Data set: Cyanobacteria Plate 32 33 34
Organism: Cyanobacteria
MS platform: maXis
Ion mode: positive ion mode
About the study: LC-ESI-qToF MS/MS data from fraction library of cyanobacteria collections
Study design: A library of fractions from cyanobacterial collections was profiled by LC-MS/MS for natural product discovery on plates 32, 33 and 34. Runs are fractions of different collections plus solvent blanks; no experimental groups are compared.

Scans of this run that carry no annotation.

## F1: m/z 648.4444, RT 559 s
[
147.0828 | 4
200.1653 | 9
225.1220 | 5
326.1874 | 4
646.2648 | 4
648.4454 | 100
]

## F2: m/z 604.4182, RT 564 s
[
172.0964 | 2
201.1638 | 2
238.1360 | 3
266.1701 | 7
285.1507 | 3
432.2731 | 3
492.2915 | 2
604.4180 | 100
]

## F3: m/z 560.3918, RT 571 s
[
151.1348 | 7
172.0957 | 9
242.1229 | 6
267.1866 | 8
310.1984 | 7
560.3911 | 100
]

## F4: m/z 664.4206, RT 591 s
[
216.1405 | 19
217.1460 | 12
218.1388 | 14
254.0935 | 4
449.2861 | 47
450.2861 | 13
451.2824 | 3
475.3007 | 26
476.3098 | 7
605.4214 | 4
662.4405 | 6
664.4207 | 100
]

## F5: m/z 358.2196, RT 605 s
[
105.0662 | 21
114.0440 | 21
131.0921 | 26
152.0514 | 33
166.0670 | 41
328.2051 | 43
339.3422 | 48
358.2234 | 100
]

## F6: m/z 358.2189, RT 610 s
[
105.0696 | 66
129.0670 | 54
139.0491 | 80
148.1105 | 55
152.0540 | 73
163.0766 | 61
166.0674 | 89
173.1343 | 75
258.1306 | 55
326.1974 | 60
328.2050 | 43
339.3387 | 41
358.2173 | 100
]

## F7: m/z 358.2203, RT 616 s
[
139.0582 | 18
140.0517 | 42
152.0531 | 51
166.0684 | 24
260.1447 | 27
276.1734 | 29
326.1916 | 38
328.2115 | 26
356.2849 | 38
358.2173 | 100
]

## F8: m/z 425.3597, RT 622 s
[
121.0971 | 27
145.1034 | 13
173.0997 | 19
225.1596 | 21
343.1899 | 15
377.2148 | 14
395.2350 | 17
411.3642 | 32
425.3601 | 100
]

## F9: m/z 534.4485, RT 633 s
[
172.0968 | 5
186.1107 | 8
216.9272 | 4
262.1786 | 100
263.1784 | 21
264.1855 | 8
318.7935 | 4
374.3004 | 22
377.3243 | 4
507.8057 | 8
]

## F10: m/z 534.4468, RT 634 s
[
220.1707 | 5
262.1762 | 100
263.1810 | 13
354.8158 | 7
374.3015 | 13
375.3084 | 6
]
